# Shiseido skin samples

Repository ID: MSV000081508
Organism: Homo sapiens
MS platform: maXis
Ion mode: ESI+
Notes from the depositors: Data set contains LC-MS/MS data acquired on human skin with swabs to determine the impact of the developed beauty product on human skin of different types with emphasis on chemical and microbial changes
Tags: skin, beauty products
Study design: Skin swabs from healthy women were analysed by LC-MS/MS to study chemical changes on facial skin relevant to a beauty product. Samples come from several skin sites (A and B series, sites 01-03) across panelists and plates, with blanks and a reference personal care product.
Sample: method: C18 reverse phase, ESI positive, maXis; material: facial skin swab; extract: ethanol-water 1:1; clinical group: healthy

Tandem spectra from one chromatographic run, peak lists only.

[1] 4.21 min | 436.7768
103.073 100
104.076 12
117.087 24
147.102 44
165.105 15
177.111 19
180.102 12
202.121 13
235.089 14
296.161 13
354.249 16
385.247 13
435.231 16
435.270 39

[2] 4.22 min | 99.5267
79.016 59
80.991 30
88.023 100
90.034 46
91.034 35
97.006 27
97.031 28

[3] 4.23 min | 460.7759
103.074 100
117.090 35
133.086 14
147.100 32
161.113 12
173.089 8
177.114 17
187.116 11
209.134 12
213.142 10
222.143 9
224.128 23
319.171 8
460.770 30

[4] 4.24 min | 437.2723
103.076 63
117.091 88
133.088 100
147.099 52
161.118 42
180.109 37
191.129 59
195.111 39
219.155 36
238.150 37
308.837 40
420.142 35
435.170 97
435.268 80

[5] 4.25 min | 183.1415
83.066 15
96.078 42
97.968 11
111.115 39
130.967 21
131.971 19
136.949 16
138.126 11
155.069 8
156.190 17
159.969 10
165.138 100
166.136 4

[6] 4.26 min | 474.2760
89.059 61
103.075 100
104.078 38
117.086 27
133.085 64
147.101 38
148.105 31
161.114 24
177.111 47
191.127 30
224.134 21
239.141 30
345.188 23
410.277 21

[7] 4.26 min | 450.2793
89.057 28
103.076 56
133.085 28
147.098 46
177.143 23
227.131 24
245.138 19
255.051 17
272.919 18
330.679 20
347.177 18
415.235 22
448.262 100
448.767 54

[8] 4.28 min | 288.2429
112.075 15
169.158 14
186.186 16
216.901 24
225.886 17
231.058 20
231.082 25
238.135 15
250.214 32
252.230 100
253.237 24
269.912 19
270.252 26
278.925 25

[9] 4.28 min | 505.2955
89.058 25
103.075 100
117.092 34
133.086 43
147.100 95
158.089 14
177.111 29
191.128 19
224.127 11
246.145 14
341.223 10
482.267 10
498.487 14
502.835 11

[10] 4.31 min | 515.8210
103.074 100
117.091 56
133.085 12
134.092 13
147.101 52
161.115 22
177.111 28
221.138 22
223.154 17
253.155 14
293.195 13
311.206 10
341.215 17
514.303 78

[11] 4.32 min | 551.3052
89.057 21
103.074 57
117.088 12
133.082 24
147.101 51
177.110 39
188.101 10
195.119 16
205.145 11
407.225 11
548.312 50
548.846 100
549.313 16
549.352 23

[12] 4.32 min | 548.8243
89.058 28
103.074 100
117.089 67
133.085 89
147.098 48
161.114 34
177.108 37
199.094 17
218.098 16
221.137 18
259.161 18
398.444 15
421.236 19
461.263 16

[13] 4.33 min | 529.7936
89.060 58
103.075 74
117.095 43
133.084 68
147.104 46
161.116 34
191.125 81
300.925 45
359.141 33
386.474 33
419.094 33
507.493 33
526.806 69
526.832 100

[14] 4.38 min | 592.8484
103.075 100
117.089 37
131.103 20
133.084 81
147.101 39
173.117 30
175.104 21
177.108 57
191.135 31
239.154 18
271.145 20
332.185 19
389.215 18
472.785 17

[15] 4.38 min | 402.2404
89.058 45
103.075 100
117.091 65
133.083 54
147.102 45
161.113 26
177.120 28
179.131 30
205.145 29
235.136 33
271.144 30
297.153 26
333.187 30
367.004 38

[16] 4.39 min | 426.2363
103.075 100
117.093 22
133.085 26
147.101 38
167.098 16
177.111 36
221.133 22
231.138 23
253.162 17
306.207 29
373.233 22
423.237 16
423.746 49
424.305 37

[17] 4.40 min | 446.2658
89.057 18
103.074 100
117.090 58
133.060 16
133.085 43
147.102 62
158.091 13
161.116 16
177.111 24
180.104 14
191.126 27
205.146 12
246.141 14
446.263 30

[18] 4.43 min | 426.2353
89.056 47
103.071 64
107.052 53
133.086 54
161.111 62
177.112 58
180.099 48
187.135 52
193.044 63
222.127 44
274.851 63
275.159 43
401.735 39
424.310 100

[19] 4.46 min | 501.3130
89.058 17
103.075 100
117.091 41
129.091 7
133.086 45
147.101 73
158.088 7
161.116 20
177.111 15
221.135 9
235.150 7
253.161 9
499.300 19
499.799 13

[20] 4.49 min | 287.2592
226.216 100
227.219 13
270.242 12

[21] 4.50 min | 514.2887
89.056 54
103.075 100
117.090 80
118.091 37
131.072 31
133.087 36
147.101 73
161.117 82
177.111 55
199.090 30
246.142 27
511.298 46
511.789 35
512.331 37

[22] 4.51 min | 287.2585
226.216 100
227.218 16
270.243 10
270.302 2
271.250 3

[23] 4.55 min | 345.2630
226.216 100
227.219 14
343.207 3

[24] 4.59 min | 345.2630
153.077 3
182.190 3
188.088 4
226.215 100
227.219 22
257.971 4
264.070 4
266.848 4
279.907 3
319.147 4
324.753 5
337.144 4
341.128 5
343.204 7

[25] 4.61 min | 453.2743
89.060 26
103.074 100
117.090 47
133.085 44
147.101 39
161.116 28
175.131 9
177.112 22
191.127 28
199.091 19
209.134 15
231.142 10
263.187 9
373.213 9

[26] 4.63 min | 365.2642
126.051 54
133.086 14
202.212 11
217.105 12
240.231 49
241.236 29
262.214 83
263.221 14
307.273 100
308.279 24
343.916 12
345.864 13
358.167 11
363.762 10

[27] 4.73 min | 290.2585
140.000 13
145.097 17
157.069 14
172.889 11
224.900 14
242.242 17
254.247 38
256.270 19
264.158 18
272.256 18
273.266 27
274.192 20
287.944 17
288.287 100

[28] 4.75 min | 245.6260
112.990 32
133.965 18
169.075 4
169.103 5
176.948 21
183.071 33
194.966 14
214.109 60
234.124 100
235.256 21
240.020 19
242.017 15
243.127 72

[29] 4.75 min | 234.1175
103.051 42
134.944 65
171.138 58
176.956 58
178.916 68
188.972 66
202.946 33
207.111 71
209.006 83
216.058 75
222.845 14
223.191 73
223.756 23
226.137 100

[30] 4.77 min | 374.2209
176.027 78
177.131 82
204.079 17
256.273 100
277.194 44
290.914 94
319.881 60
326.315 60
332.198 84
339.218 46
348.873 80
355.145 63
355.242 70
367.170 59

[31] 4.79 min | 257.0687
95.926 16
111.984 95
129.094 100
144.921 17
146.900 19
197.215 65
204.840 61
215.095 17
220.898 79
241.170 45

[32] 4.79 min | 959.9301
171.101 85
227.175 100
320.100 62
339.262 75
341.152 62
443.296 82
455.305 72
507.276 76
627.238 65
715.675 67
769.308 75
841.851 82
903.879 76
925.834 78

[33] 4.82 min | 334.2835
119.080 22
120.062 28
121.099 30
177.093 31
206.194 27
250.271 25
263.228 22
304.101 31
306.665 26
316.280 100
323.970 24
324.671 22
332.210 22
332.278 29

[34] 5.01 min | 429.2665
95.084 33
103.073 100
117.058 31
133.082 44
147.102 48
161.113 89
177.109 60
178.116 71
191.127 90
203.775 43
204.103 41
209.127 33
245.061 34
368.364 42

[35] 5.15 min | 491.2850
89.061 63
103.075 100
105.083 30
117.091 44
129.091 26
133.085 87
161.119 20
168.106 23
176.131 22
189.042 32
189.106 27
305.170 20
334.189 21
489.039 28

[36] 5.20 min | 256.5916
107.097 17
135.079 100
146.995 16
154.048 18
156.043 17
169.050 15
176.148 14
230.121 12
233.050 17
236.088 20
243.941 13
244.054 13
245.095 51
254.096 17

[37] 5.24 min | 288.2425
88.074 10
95.082 7
106.085 100
107.087 5
141.093 5
165.170 5
200.142 8
220.938 5
227.202 60
228.204 11
268.263 7
269.259 8
270.243 9
271.177 5

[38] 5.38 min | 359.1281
95.039 4
136.920 9
136.947 4
172.937 5
178.999 5
190.951 27
223.135 5
245.103 5
305.107 9
312.160 4
341.129 100
341.230 5
342.146 6
357.205 5

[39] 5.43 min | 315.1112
105.032 9
106.037 3
139.146 3
149.059 100
150.060 9
261.106 3
268.265 20
269.278 3
280.262 3
285.121 2
304.891 2
308.027 4
313.168 2
313.320 23

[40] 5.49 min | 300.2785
104.068 15
109.101 3
185.028 3
205.896 4
252.269 6
259.910 3
263.085 3
264.264 4
281.169 3
282.245 4
282.280 100
283.281 18
289.719 3
293.872 3

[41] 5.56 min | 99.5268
81.520 29
88.019 5
97.028 62
97.524 28
99.530 100

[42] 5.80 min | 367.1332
188.159 21
211.961 18
223.134 16
225.152 29
241.149 32
243.161 55
244.167 20
249.937 16
256.089 17
259.156 16
269.178 35
287.188 100
312.870 27
349.131 27

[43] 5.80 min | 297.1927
101.067 25
176.898 86
221.202 38
232.852 89
233.138 100
233.754 25
239.125 73
253.301 25
294.329 22

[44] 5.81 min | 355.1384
103.075 38
109.104 40
113.136 30
217.029 29
242.904 25
270.235 34
279.231 36
283.264 23
288.946 22
297.202 100
298.129 35
330.899 33
337.203 34
349.228 34

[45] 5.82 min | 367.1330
221.222 37
242.148 48
243.163 54
259.109 36
261.178 57
274.847 61
279.180 91
284.845 35
287.189 100
288.191 40
305.200 48
327.171 34
331.195 46
349.134 57

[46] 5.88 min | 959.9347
144.071 11
209.163 10
255.137 10
265.254 9
481.259 9
529.310 8
627.804 9
650.166 7
766.972 10
775.984 11
818.346 12
857.570 8
916.519 8
957.631 100

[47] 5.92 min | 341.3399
112.112 3
163.075 7
273.129 2
294.274 7
294.365 2
296.294 100
297.296 20
339.268 2

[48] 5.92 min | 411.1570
225.151 35
243.164 25
259.156 18
269.174 12
279.184 15
287.186 37
288.192 13
313.207 20
331.213 100
332.220 15
349.226 33
393.162 66
394.171 13
409.276 17

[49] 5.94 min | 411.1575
241.149 15
243.167 39
259.162 13
261.173 35
269.178 16
287.190 30
305.198 39
313.207 40
329.197 16
331.216 100
332.224 13
349.227 48
393.162 60
395.190 27

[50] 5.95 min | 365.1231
99.046 80
135.061 92
140.071 91
173.131 79
187.098 97
263.096 99
267.233 100
288.060 67
291.169 67
309.892 58
332.229 62
337.406 66
346.268 62
346.398 67

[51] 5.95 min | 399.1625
142.936 32
223.136 14
225.150 28
243.164 32
259.153 19
261.173 13
283.198 16
296.287 26
301.205 56
319.228 13
363.157 21
381.160 100
382.175 24
383.153 15

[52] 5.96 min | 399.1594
241.147 10
243.160 11
261.173 20
279.188 7
283.195 16
296.296 25
297.305 6
301.204 49
319.213 20
363.146 23
381.164 100
381.317 6
382.164 25
383.159 12

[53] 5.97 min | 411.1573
203.113 23
243.171 55
263.193 22
310.304 18
313.209 44
319.211 19
327.693 20
329.189 24
331.215 100
332.216 24
349.228 26
392.339 19
393.163 76
395.191 24

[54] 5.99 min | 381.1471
223.171 22
225.156 27
241.147 32
243.172 45
248.121 17
261.045 17
261.171 90
279.117 17
279.184 28
301.206 100
302.204 17
308.913 18
319.213 94
363.147 29

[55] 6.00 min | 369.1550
117.086 23
122.031 39
129.055 40
142.938 100
147.062 29
160.949 26
183.182 50
256.941 23
267.230 36
304.776 23
311.202 28
333.152 33
346.190 18
362.883 23

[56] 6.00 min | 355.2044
107.070 51
130.045 24
167.065 32
205.032 38
215.137 30
230.079 29
234.068 24
241.145 24
262.245 24
269.116 25
272.154 26
290.073 23
296.293 100
337.209 25

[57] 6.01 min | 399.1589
225.152 8
243.159 15
261.170 16
279.178 10
283.192 12
296.294 10
301.204 31
302.212 6
319.213 22
363.151 18
381.162 100
381.249 8
383.167 6
397.292 28

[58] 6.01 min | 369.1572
142.938 100
146.045 15
147.065 15
153.116 13
232.138 12
307.103 11
307.226 13
311.127 15
342.252 18
353.296 17
360.657 16
367.060 15
367.252 13
367.323 13

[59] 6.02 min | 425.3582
173.114 13
243.156 10
265.260 12
290.895 10
322.313 100
323.316 21
324.319 10
350.885 11
369.164 9
382.163 15
383.160 11
400.180 18
419.139 12
423.760 11

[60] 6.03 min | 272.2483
95.082 20
123.118 20
125.130 27
149.129 24
167.142 27
188.874 28
219.214 23
230.989 27
232.921 19
237.220 19
254.255 26
255.231 100
264.896 19
270.315 62
